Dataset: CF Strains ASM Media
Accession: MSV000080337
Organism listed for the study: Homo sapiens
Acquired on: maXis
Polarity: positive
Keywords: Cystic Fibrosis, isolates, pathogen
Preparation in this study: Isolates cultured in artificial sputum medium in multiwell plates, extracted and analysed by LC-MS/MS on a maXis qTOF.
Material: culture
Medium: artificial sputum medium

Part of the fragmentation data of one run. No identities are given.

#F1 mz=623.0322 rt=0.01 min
145.896 186
168.004 198
207.973 192
269.948 128
274.937 150
331.950 178
354.932 167
393.969 301
411.986 203
413.972 273
415.970 359
455.987 387
475.995 145
477.988 568
540.006 640
540.993 136
558.014 373
559.014 264
623.029 999

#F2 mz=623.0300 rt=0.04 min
155.941 152
172.044 163
208.978 138
209.029 163
287.954 135
290.929 101
393.972 195
413.984 140
415.971 161
476.001 227
477.990 338
478.988 149
540.005 923
558.016 227
623.032 999

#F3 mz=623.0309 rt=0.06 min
132.106 116
168.005 106
191.955 68
227.989 103
230.979 103
248.918 111
274.937 182
289.944 119
351.960 121
373.071 111
393.969 205
413.976 73
415.971 164
455.986 121
475.993 221
477.990 380
521.218 102
540.002 999
541.015 197
558.014 260
623.032 533

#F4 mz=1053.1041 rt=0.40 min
132.101 148
136.062 55
190.014 58
310.077 67
581.008 63
922.011 999
923.015 248
924.012 112

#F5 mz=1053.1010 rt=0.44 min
87.101 51
116.893 52
132.099 71
220.028 32
254.044 48
306.079 35
347.182 50
566.883 47
922.010 999
922.171 34
922.435 51
923.006 233
924.028 144

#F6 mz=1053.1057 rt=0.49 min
132.103 108
204.067 54
257.991 57
322.053 79
922.010 999
923.014 111
924.010 70
924.136 46

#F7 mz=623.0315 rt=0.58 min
206.973 233
208.994 163
219.079 168
265.031 160
269.929 153
269.995 170
291.942 160
331.951 180
349.071 150
353.011 190
371.961 158
393.969 135
394.858 163
415.980 160
455.992 265
475.998 155
476.044 160
477.986 330
486.518 168
540.007 846
540.074 158
558.000 275
602.125 158
623.033 999

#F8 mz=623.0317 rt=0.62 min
125.998 208
130.103 208
211.112 192
267.028 226
289.999 220
291.939 205
331.955 195
343.225 214
393.969 235
413.983 192
415.967 165
455.978 363
456.996 220
475.991 333
477.982 754
487.158 202
540.013 727
541.010 180
558.014 516
623.027 999

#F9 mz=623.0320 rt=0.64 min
105.988 135
112.053 203
152.060 135
243.147 208
244.050 217
309.959 303
329.073 192
331.949 192
332.040 173
332.082 154
338.014 179
349.965 133
351.959 157
352.015 179
365.132 170
393.968 371
395.971 184
396.942 135
413.981 346
415.970 498
455.989 211
476.005 146
477.990 284
540.004 999
540.996 276
558.020 244
579.921 170
623.032 760

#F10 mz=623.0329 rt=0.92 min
256.092 229
269.933 222
289.941 251
331.957 447
337.076 247
380.790 240
393.969 425
411.974 244
413.969 207
415.969 476
455.997 153
457.977 193
475.984 461
477.990 418
494.014 262
540.010 999
558.014 752
602.021 178
623.035 567

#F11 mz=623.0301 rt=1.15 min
132.074 110
260.840 133
263.847 108
289.942 133
289.986 138
298.964 114
333.944 129
351.958 140
352.029 116
354.102 144
371.971 112
374.059 116
393.969 125
395.044 127
398.969 125
411.981 159
413.971 135
455.994 152
475.994 186
477.991 290
478.987 123
498.304 131
540.011 999
541.014 169
542.016 119
558.017 248
587.272 125
623.033 542

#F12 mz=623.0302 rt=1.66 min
121.003 213
125.995 188
185.989 196
189.979 171
194.003 194
208.880 157
225.958 180
227.992 180
232.159 180
287.938 211
331.954 219
333.946 185
338.017 160
353.956 202
354.076 166
393.968 222
413.980 384
415.978 230
455.988 525
457.990 289
475.997 396
477.993 300
494.003 370
522.004 174
540.007 881
541.009 342
558.009 255
623.031 999

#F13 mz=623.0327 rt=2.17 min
140.066 140
206.968 121
224.985 149
226.991 140
227.956 121
243.932 140
245.939 126
249.058 124
267.948 172
287.943 227
292.921 126
311.188 124
313.253 188
393.969 259
394.918 119
415.973 128
436.928 131
455.994 174
457.980 133
475.994 495
477.984 227
496.128 174
540.013 720
541.005 268
541.050 144
558.022 412
620.908 133
623.029 999

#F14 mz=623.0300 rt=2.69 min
112.053 235
125.073 231
129.107 295
136.063 465
155.085 263
174.042 239
210.105 235
269.971 303
273.094 263
289.955 243
290.917 279
301.016 291
302.200 279
308.174 267
319.849 283
329.159 243
331.951 340
393.970 526
415.199 231
442.279 251
470.217 421
475.995 299
477.989 534
479.171 239
531.722 239
540.004 999
558.016 251
623.038 809

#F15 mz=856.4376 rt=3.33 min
155.083 118
214.124 136
247.109 98
284.123 368
285.128 115
286.133 103
325.677 107
357.176 108
383.237 111
397.209 345
434.144 97
496.270 257
497.238 108
497.248 192
575.320 98
581.242 103
610.322 178
627.333 110
631.722 123
643.329 999
644.331 318
705.409 116
709.392 100
710.387 102
717.743 97
721.308 97
842.343 100
854.429 108

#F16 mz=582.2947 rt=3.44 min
86.095 251
120.079 176
133.085 162
155.115 155
175.121 166
183.156 181
193.131 148
201.125 999
202.125 138
228.139 145
229.115 251
261.091 143
284.132 244
286.142 148
307.339 160
336.674 171
410.732 152
412.244 141
419.260 272
427.193 138
441.138 174
447.692 155
460.229 162
464.743 174
472.251 164
516.721 145
523.244 209
580.268 394

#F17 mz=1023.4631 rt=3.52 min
133.062 181
168.060 210
217.086 146
242.117 169
290.152 143
305.002 146
310.133 193
348.191 161
407.190 999
423.209 143
446.222 161
449.217 143
488.256 374
537.228 155
555.230 146
573.329 140
600.273 143
601.735 146
617.276 482
681.396 152
762.429 146
837.062 187
853.324 161
904.208 190
1006.445 190
1020.385 164
1020.557 187
1023.461 800

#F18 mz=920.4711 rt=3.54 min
169.134 615
185.052 567
191.101 634
199.063 547
213.130 490
217.115 500
228.046 490
229.158 586
274.084 490
288.161 605
297.200 615
321.319 577
355.147 538
360.241 500
387.248 509
453.203 500
459.198 557
491.190 538
552.264 768
563.198 490
569.269 624
626.315 817
628.315 586
723.325 596
727.265 653
789.957 615
908.486 624
920.465 999

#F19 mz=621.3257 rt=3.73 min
86.099 430
120.085 524
143.121 362
193.087 362
204.126 325
245.186 434
258.143 307
272.158 552
276.098 325
277.106 316
277.153 316
302.203 339
333.125 335
359.137 524
359.180 407
377.151 999
403.250 384
414.236 402
428.217 335
447.202 316
454.213 520
463.238 348
472.227 863
486.268 321
490.237 728
526.514 312
527.504 357
540.017 348

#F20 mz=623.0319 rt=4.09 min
55.938 261
86.098 200
120.083 279
140.070 235
156.179 200
189.086 197
201.126 212
208.972 206
229.143 212
245.935 325
289.937 261
313.152 331
326.133 197
343.802 209
353.949 195
393.976 195
424.961 206
428.135 206
454.130 218
457.988 345
475.985 276
477.994 261
493.996 253
540.005 877
541.012 287
552.970 203
558.013 360
623.035 999

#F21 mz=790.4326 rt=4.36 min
159.089 128
167.126 131
187.077 154
201.119 140
203.139 128
213.092 238
235.023 186
257.161 154
258.173 131
298.173 195
302.113 163
318.982 135
320.122 142
326.168 999
328.189 195
343.205 131
395.206 128
413.207 149
425.241 383
447.226 133
466.905 149
498.286 186
526.288 373
577.992 149
583.362 142
590.321 516
625.363 263
790.429 302

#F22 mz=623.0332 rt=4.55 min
52.928 262
120.087 367
173.136 193
213.162 183
215.131 210
227.935 203
270.129 183
284.116 196
324.745 190
345.307 187
372.246 233
389.658 200
391.980 213
393.963 413
413.970 416
415.975 226
455.992 278
477.995 809
478.075 200
498.885 200
530.014 203
540.005 878
541.000 236
550.365 226
558.012 311
560.008 216
608.929 242
623.031 999

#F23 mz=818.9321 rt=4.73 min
86.099 86
120.084 80
166.083 77
185.165 88
207.131 77
214.167 107
254.117 95
279.172 999
280.175 138
281.182 86
379.254 95
414.260 100
414.283 115
424.247 88
426.245 118
442.272 250
564.420 87
584.313 81
592.811 108
596.299 118
600.330 261
601.315 78
609.758 87
621.814 78
630.826 137
670.840 178
683.343 77
736.384 145

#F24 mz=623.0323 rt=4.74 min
120.080 139
129.102 178
184.077 151
201.124 171
216.091 158
230.122 188
245.932 188
266.125 146
269.936 192
307.946 144
331.947 153
351.004 175
351.959 278
354.932 141
388.180 151
411.929 171
416.002 158
455.992 268
457.975 141
475.994 249
477.990 365
478.989 146
488.132 153
540.007 999
541.013 263
555.820 144
558.019 166
623.031 689

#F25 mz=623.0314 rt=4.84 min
110.077 217
120.078 339
137.026 210
138.021 217
143.119 200
149.945 203
162.056 217
177.102 223
188.090 203
226.972 220
246.924 203
251.131 207
309.954 247
331.015 271
352.944 203
373.967 237
378.021 203
380.014 237
391.978 362
393.967 301
394.886 227
476.002 373
477.988 254
540.007 657
541.006 325
562.357 227
620.773 244
623.033 999

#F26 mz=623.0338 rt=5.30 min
131.009 208
186.966 156
201.119 232
243.938 166
245.932 184
289.938 156
297.933 153
319.853 219
338.153 153
344.204 177
351.966 156
352.947 173
353.952 208
413.904 153
415.963 465
455.994 291
457.985 295
476.985 153
479.993 177
527.180 166
540.007 999
541.396 243
542.002 246
558.019 416
561.246 160
564.977 215
614.608 212
623.034 788

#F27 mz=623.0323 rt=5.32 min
80.952 202
147.019 240
162.046 213
192.979 210
204.978 236
210.068 228
227.080 195
245.991 240
329.166 240
329.958 281
336.933 225
349.966 210
364.721 198
391.988 266
395.902 198
411.998 326
434.873 236
434.971 296
455.987 419
456.892 277
475.998 217
477.006 225
478.000 427
540.001 532
541.003 333
546.240 236
558.012 217
623.029 999

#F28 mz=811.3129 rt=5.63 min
409.167 38
425.137 999
426.141 259
427.137 110

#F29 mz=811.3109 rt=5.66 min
409.161 62
425.137 999
426.141 268
427.137 116
428.134 32

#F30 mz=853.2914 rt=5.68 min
105.069 89
119.046 87
185.128 101
186.920 109
248.113 115
270.741 85
317.004 136
319.149 103
323.886 109
345.145 89
377.222 93
407.985 152
409.164 999
410.064 105
410.163 223
410.253 113
411.158 130
463.091 113
467.115 118
506.838 95
537.122 101
577.516 126
612.137 109
629.038 103
654.558 115
682.984 116
807.999 93
818.418 107

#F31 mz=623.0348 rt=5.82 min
142.020 205
191.030 335
195.026 198
204.977 182
248.994 208
258.883 169
282.280 683
290.010 179
315.206 202
332.931 192
333.207 169
369.953 208
373.014 260
393.970 176
413.975 273
414.961 315
416.972 172
453.224 202
455.978 478
477.984 407
540.003 745
541.005 208
558.015 296
561.807 208
579.371 182
619.383 234
621.391 384
623.033 999

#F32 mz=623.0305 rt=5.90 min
70.918 185
105.987 203
204.974 192
228.971 188
254.840 221
275.936 188
282.272 199
287.952 224
290.923 221
311.205 228
331.953 188
354.944 206
371.208 181
372.024 243
409.163 210
415.973 214
429.118 250
456.905 199
458.018 239
475.990 293
528.053 192
540.003 999
541.012 253
558.018 670
558.086 214
560.027 177
621.421 195
623.034 702

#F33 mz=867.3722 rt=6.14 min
87.928 40
151.008 34
178.030 34
184.074 41
277.153 33
299.259 30
387.804 57
415.220 38
437.190 105
448.501 35
452.407 33
453.105 30
453.167 999
454.174 226
455.169 78
456.163 38
490.269 40
603.541 31
623.004 41
682.652 37
748.997 49
811.076 33
819.192 30

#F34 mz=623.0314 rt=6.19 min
86.097 383
125.991 684
225.191 520
229.053 404
240.865 424
250.920 390
255.929 438
287.170 465
293.210 424
296.895 411
304.856 417
311.041 363
373.963 363
396.903 356
413.982 390
415.965 383
437.193 958
460.860 438
477.988 972
501.290 376
540.005 999
540.116 383
540.347 390
540.486 417
541.007 445
558.018 773
621.414 363
623.029 869

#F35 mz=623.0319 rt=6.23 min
80.952 236
120.000 283
131.957 244
207.128 248
213.110 205
227.125 205
270.917 221
318.940 232
323.346 217
356.125 209
363.277 236
373.963 201
393.973 600
395.977 201
415.103 213
439.212 201
450.178 209
455.984 205
457.981 194
470.426 248
475.986 527
477.986 194
482.462 198
494.279 205
540.007 759
541.003 453
558.013 554
623.029 999

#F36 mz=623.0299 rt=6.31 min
127.062 170
133.099 182
191.956 148
246.915 176
269.938 366
285.948 179
307.179 153
311.946 244
314.993 207
319.046 159
359.837 156
361.276 465
373.963 193
393.964 338
440.221 156
452.318 187
455.985 233
477.987 315
478.027 290
486.829 150
498.006 185
540.006 999
544.991 176
558.021 241
573.438 170
602.023 153
621.426 244
623.029 661

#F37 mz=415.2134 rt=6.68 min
105.076 118
116.076 136
119.088 201
120.082 136
125.000 92
133.067 999
134.070 252
134.094 127
143.010 98
151.077 89
175.127 159
184.085 89
191.070 98
199.021 123
212.159 165
226.993 154
229.947 110
233.020 87
254.269 103
264.271 150
264.966 110
298.276 163
300.174 116
322.178 101
340.320 105
358.168 98
371.179 139
413.286 94

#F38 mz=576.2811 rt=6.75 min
86.115 187
95.088 121
104.109 260
111.072 128
120.080 140
143.864 111
146.983 260
167.031 109
232.068 149
262.049 128
313.274 296
324.280 128
329.195 116
335.253 123
354.016 151
357.146 111
379.182 109
415.217 201
437.198 204
443.760 159
451.216 118
459.061 123
459.251 999
460.260 374
461.253 192
518.325 386
519.329 289
521.341 121

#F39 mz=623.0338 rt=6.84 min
137.895 466
176.070 550
194.881 466
195.181 618
203.105 406
246.981 415
258.994 559
271.097 415
289.950 449
331.942 415
333.951 466
341.024 406
351.969 500
413.975 525
415.968 669
416.338 593
475.990 906
477.985 957
524.268 711
526.573 618
540.003 830
541.004 415
542.071 415
557.105 533
558.020 999
609.174 432
614.410 474
623.032 990

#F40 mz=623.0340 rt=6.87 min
130.021 220
147.951 177
149.099 156
168.001 153
173.010 145
183.183 194
184.077 174
221.085 153
243.947 177
247.931 153
254.973 249
264.272 200
291.019 185
373.969 266
375.933 165
399.176 151
400.869 153
413.976 197
417.975 191
455.991 194
457.971 185
477.982 495
504.348 180
524.271 156
540.004 999
541.015 211
619.363 165
623.029 602

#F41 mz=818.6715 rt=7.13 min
125.000 84
140.068 88
155.091 93
164.031 81
184.076 999
185.077 117
187.135 78
198.859 80
256.961 70
282.981 81
286.991 117
364.062 80
393.095 71
397.228 114
449.314 91
465.348 75
508.352 78
601.248 73
631.543 68
633.463 84
639.270 83
640.275 67
645.294 73
646.310 71
678.980 78
756.573 80
761.513 73
796.345 132

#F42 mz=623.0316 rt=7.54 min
98.069 287
106.068 389
117.097 371
157.119 413
172.036 335
199.108 323
245.141 269
264.267 287
280.788 323
290.958 341
306.952 407
341.216 341
435.989 353
455.996 365
457.984 269
473.072 305
473.163 293
476.013 371
476.998 365
477.987 754
498.930 299
520.016 287
539.999 904
541.008 317
558.019 850
560.079 287
569.271 281
623.035 999

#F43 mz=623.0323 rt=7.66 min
104.106 205
118.998 266
125.991 198
193.107 237
237.836 252
250.917 223
265.066 181
293.217 177
310.949 213
321.233 181
323.260 227
349.278 174
351.961 205
413.975 188
452.966 198
455.983 312
476.002 181
477.988 315
509.015 174
540.004 723
547.435 177
550.280 195
558.005 351
563.296 202
614.583 244
620.456 202
621.452 191
623.031 999

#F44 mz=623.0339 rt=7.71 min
114.061 409
123.120 324
138.059 435
184.074 337
269.940 402
287.952 311
303.937 376
315.188 324
330.889 441
350.949 318
367.293 344
373.966 311
394.002 318
405.159 363
430.004 318
475.990 707
477.990 571
522.177 363
540.007 805
541.008 441
541.041 344
558.019 753
560.004 324
610.186 311
619.442 590
620.438 344
621.440 474
623.030 999

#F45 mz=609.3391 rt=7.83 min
111.851 112
125.000 87
149.026 65
184.078 211
188.994 77
195.026 69
198.156 84
223.161 90
227.986 63
242.283 110
277.103 65
306.761 62
313.267 60
358.221 59
379.279 65
394.795 59
413.178 75
417.370 62
425.395 69
426.397 85
433.221 100
438.388 78
442.811 62
469.387 71
544.922 71
569.323 63
606.484 60
609.339 999

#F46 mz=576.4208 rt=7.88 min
75.096 999
79.054 697
106.087 523
125.100 557
129.098 581
149.136 743
158.100 383
165.102 650
181.184 639
198.041 523
224.890 418
242.283 465
258.825 476
297.292 395
321.219 628
328.096 418
345.027 511
361.207 488
362.221 662
372.304 674
411.377 453
439.408 650
495.853 628
498.970 778
521.015 569
539.331 395
561.237 418
573.410 500

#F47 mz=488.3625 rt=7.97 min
140.082 298
142.948 577
167.141 279
199.021 234
221.975 292
244.124 253
266.200 253
294.809 311
321.233 240
353.156 298
372.254 272
386.302 227
387.264 389
398.306 337
430.194 350
445.332 208
446.263 240
467.236 376
476.182 311
479.066 234
484.560 182
485.229 234
485.299 227
486.579 194
488.365 999

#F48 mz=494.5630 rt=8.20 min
109.101 93
127.013 105
162.948 56
181.053 88
242.250 87
242.283 110
251.043 61
252.055 93
263.066 92
270.320 85
280.285 54
284.293 56
291.073 93
303.209 75
307.111 66
308.113 81
333.312 71
347.397 59
362.776 142
363.143 68
363.183 54
364.175 56
401.179 71
416.156 90
441.209 93
486.403 59
490.876 88
494.566 999

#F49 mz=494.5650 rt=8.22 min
86.098 114
139.119 75
164.033 85
184.071 87
207.068 77
242.286 80
251.047 160
254.158 108
267.798 90
270.308 85
270.327 149
284.179 109
284.300 80
293.176 79
304.956 101
307.108 207
319.149 85
329.155 92
354.330 84
363.173 85
364.179 75
395.257 84
404.367 77
422.248 79
450.861 106
450.988 85
475.293 104
494.565 999

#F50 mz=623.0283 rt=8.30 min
86.098 237
89.060 194
117.074 187
144.093 230
170.964 198
248.959 223
264.271 194
287.947 216
291.942 183
310.999 198
331.138 223
332.948 255
361.041 172
387.284 169
393.963 212
439.416 252
455.986 208
457.990 180
477.985 388
478.958 180
481.384 176
489.302 208
490.287 190
519.029 201
540.007 363
558.016 474
621.373 198
623.032 999

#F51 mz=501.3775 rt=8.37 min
107.964 106
136.060 75
175.114 135
176.067 86
202.109 82
213.008 80
226.030 155
257.270 73
269.979 70
270.015 62
312.265 102
371.805 117
399.231 60
457.287 91
459.245 88
459.330 91
498.281 62
498.357 60
499.849 44
501.378 999
